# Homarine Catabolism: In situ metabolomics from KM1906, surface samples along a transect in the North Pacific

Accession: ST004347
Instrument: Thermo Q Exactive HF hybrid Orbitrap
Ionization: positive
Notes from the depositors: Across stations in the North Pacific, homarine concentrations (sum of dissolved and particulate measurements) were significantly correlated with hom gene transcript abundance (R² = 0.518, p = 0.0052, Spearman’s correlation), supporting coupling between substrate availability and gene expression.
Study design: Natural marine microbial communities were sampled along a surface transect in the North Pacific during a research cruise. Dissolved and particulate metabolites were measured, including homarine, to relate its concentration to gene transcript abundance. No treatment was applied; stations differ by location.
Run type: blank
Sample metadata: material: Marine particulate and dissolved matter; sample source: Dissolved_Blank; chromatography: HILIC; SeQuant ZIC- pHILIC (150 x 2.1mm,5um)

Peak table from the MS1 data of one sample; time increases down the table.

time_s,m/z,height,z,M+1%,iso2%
505,101.080,1.8e4,-,-,-
505,145.097,1.6e4,-,-,-
505,114.067,1.5e4,-,-,-
505,87.064,1.5e4,-,-,-
505,155.118,1.5e4,-,-,-
506,105.068,2.1e4,-,-,-
506,228.143,2.0e4,-,-,-
506,96.033,1.7e4,-,-,-
506,115.087,1.6e4,-,-,-
507,258.118,4.5e4,-,-,-
508,193.010,6.4e4,-,-,-
508,138.028,5.5e4,-,-,-
508,218.063,5.3e4,-,-,-
508,154.051,5.2e4,-,-,-
508,156.052,4.8e4,-,-,-
508,112.040,4.0e4,-,-,-
508,107.050,3.7e4,-,-,-
508,113.033,2.7e4,-,-,-
508,331.083,2.5e4,-,-,-
508,198.185,2.4e4,-,-,-
508,178.107,2.1e4,-,-,-
508,236.149,2.0e4,-,-,-
508,141.984,1.7e4,-,-,-
508,475.298,1.5e4,-,-,-
509,166.050,5.7e4,-,-,-
509,199.018,3.6e4,-,-,-
509,276.128,2.7e4,-,-,-
509,106.075,2.4e4,-,-,-
509,185.076,2.2e4,-,-,-
509,102.067,2.1e4,-,-,-
509,183.102,2.1e4,-,-,-
509,99.092,1.9e4,-,-,-
509,176.039,1.9e4,-,-,-
509,153.077,1.7e4,-,-,-
509,213.107,1.5e4,-,-,-
510,142.080,3.9e4,-,-,-
510,185.068,3.2e4,-,-,-
510,438.380,1.4e4,-,-,-
511,193.002,3.1e4,-,-,-
511,170.154,1.7e4,-,-,-
511,280.900,1.7e4,-,-,-
511,285.200,1.5e4,-,-,-
512,98.091,2.0e4,-,-,-
512,113.060,1.9e4,-,-,-
512,157.170,1.7e4,-,-,-
512,222.950,1.6e4,-,-,-
513,425.267,1.5e4,-,-,-
513,193.134,1.5e4,-,-,-
514,243.207,1.7e4,-,-,-
514,165.139,1.5e4,-,-,-
514,229.199,1.5e4,-,-,-
515,121.032,5.9e4,-,-,-
515,212.075,4.8e4,-,-,-
515,143.107,2.3e4,-,-,-
515,180.102,2.3e4,-,-,-
515,116.127,2.1e4,-,-,-
515,396.395,1.9e4,-,-,-
515,212.165,1.5e4,-,-,-
516,212.033,3.3e4,-,-,-
516,274.012,3.3e4,-,-,-
516,360.181,2.0e4,-,-,-
516,122.060,1.5e4,-,-,-
516,160.097,1.5e4,-,-,-
516,185.154,1.5e4,-,-,-
516,102.055,1.5e4,-,-,-
517,336.326,4.2e4,-,-,-
517,131.163,1.6e4,-,-,-
517,319.055,1.6e4,-,-,-
517,154.086,1.6e4,-,-,-
517,178.108,1.6e4,-,-,-
517,241.004,1.5e4,-,-,-
518,235.081,6.3e4,-,-,-
518,574.854,1.8e4,-,-,-
518,343.154,1.8e4,-,-,-
518,537.167,1.7e4,-,-,-
518,324.217,1.7e4,-,-,-
518,249.185,1.5e4,-,-,-
518,232.114,1.5e4,-,-,-
519,315.039,1.8e4,-,-,-
519,340.349,1.8e4,-,-,-
520,129.102,1.8e4,-,-,-
520,230.175,1.6e4,-,-,-
520,227.284,1.6e4,-,-,-
520,160.023,1.5e4,-,-,-
520,273.254,1.4e4,-,-,-
521,120.066,3.8e4,-,-,-
521,204.114,2.5e4,-,-,-
521,79.125,2.3e4,-,-,-
521,129.066,2.3e4,-,-,-
521,332.186,2.1e4,-,-,-
521,132.066,2.0e4,-,-,-
521,126.092,2.0e4,-,-,-
521,438.830,1.7e4,-,-,-
521,477.869,1.6e4,-,-,-
521,313.176,1.5e4,-,-,-
522,170.101,5.4e4,-,-,-
522,71.050,2.0e4,-,-,-
522,266.100,1.8e4,-,-,-
522,95.019,1.7e4,-,-,-
522,211.960,1.6e4,-,-,-
523,318.939,2.0e4,-,-,-
523,183.102,1.9e4,-,-,-
523,398.913,1.5e4,-,-,-
524,78.956,2.1e4,-,-,-
524,164.971,1.6e4,-,-,-
524,211.097,1.6e4,-,-,-
524,476.892,1.5e4,-,-,-
525,680.481,1.6e4,-,-,-
525,252.144,1.6e4,-,-,-
525,158.097,1.5e4,-,-,-
525,210.930,1.5e4,-,-,-
526,456.884,1.4e4,-,-,-
527,390.965,1.7e4,-,-,-
528,127.050,4.3e4,-,-,-
528,318.028,1.5e4,-,-,-
529,430.025,1.7e4,-,-,-
529,152.128,1.7e4,-,-,-
530,100.040,4.0e4,-,-,-
530,105.034,2.0e4,-,-,-
530,198.128,1.8e4,-,-,-
530,473.898,1.8e4,-,-,-
531,205.947,2.2e4,-,-,-
531,117.103,2.1e4,-,-,-
531,224.992,1.8e4,-,-,-
531,134.097,1.7e4,-,-,-
531,115.076,1.7e4,-,-,-
531,136.112,1.6e4,-,-,-
532,96.056,6.3e4,-,-,-
532,85.052,4.8e4,-,-,-
532,120.056,4.2e4,-,-,-
532,69.045,3.6e4,-,-,-
532,144.081,2.9e4,-,-,-
532,84.081,2.2e4,-,-,-
532,93.070,2.1e4,-,-,-
532,110.060,2.0e4,-,-,-
532,125.082,1.7e4,-,-,-
532,115.051,1.7e4,-,-,-
532,120.081,1.6e4,-,-,-
532,226.134,1.4e4,-,-,-
533,212.075,7.1e4,-,-,-
533,395.053,3.3e4,-,-,-
533,107.061,2.8e4,-,-,-
533,161.983,1.7e4,-,-,-
534,266.181,1.6e4,-,-,-
534,289.176,1.6e4,-,-,-
534,135.067,1.5e4,-,-,-
534,208.133,1.5e4,-,-,-
535,60.058,4.4e4,-,-,-
535,188.027,2.0e4,-,-,-
535,73.040,1.7e4,-,-,-
535,185.067,1.7e4,-,-,-
535,209.154,1.6e4,-,-,-
535,113.060,1.5e4,-,-,-
535,261.144,1.5e4,-,-,-
536,113.035,7.5e4,-,-,-
536,178.107,3.0e4,-,-,-
536,98.090,1.6e4,-,-,-
536,140.082,1.6e4,-,-,-
537,213.060,4.6e4,-,-,-
537,357.880,2.1e4,-,-,-
537,185.165,1.8e4,-,-,-
537,98.061,1.8e4,-,-,-
537,101.080,1.7e4,-,-,-
537,71.069,1.7e4,-,-,-
537,105.070,1.6e4,-,-,-
538,157.097,2.1e4,-,-,-
538,235.042,2.0e4,-,-,-
538,262.144,2.0e4,-,-,-
538,234.134,1.8e4,-,-,-
538,82.066,1.7e4,-,-,-
538,268.250,1.7e4,-,-,-
538,145.170,1.6e4,-,-,-
538,157.170,1.6e4,-,-,-
538,392.960,1.5e4,-,-,-
538,99.092,1.5e4,-,-,-
539,250.051,6.2e4,-,-,-
539,207.049,1.9e4,-,-,-
539,154.059,1.7e4,-,-,-
539,99.067,1.5e4,-,-,-
540,230.065,2.0e4,-,-,-
540,141.984,1.7e4,-,-,-
540,291.069,1.5e4,-,-,-
540,202.922,1.5e4,-,-,-
540,174.113,1.4e4,-,-,-
541,148.039,2.1e4,-,-,-
541,133.061,1.9e4,-,-,-
541,289.249,1.8e4,-,-,-
541,130.123,1.6e4,-,-,-
542,178.123,3.1e4,-,-,-
542,162.929,2.2e4,-,-,-
542,166.975,1.9e4,-,-,-
542,87.064,1.6e4,-,-,-
543,418.153,2.2e4,-,-,-
543,353.906,1.8e4,-,-,-
543,164.982,1.6e4,-,-,-
543,136.076,1.6e4,-,-,-
545,211.108,1.8e4,-,-,-
545,152.128,1.5e4,-,-,-
545,90.056,1.5e4,-,-,-
546,140.082,2.1e4,-,-,-
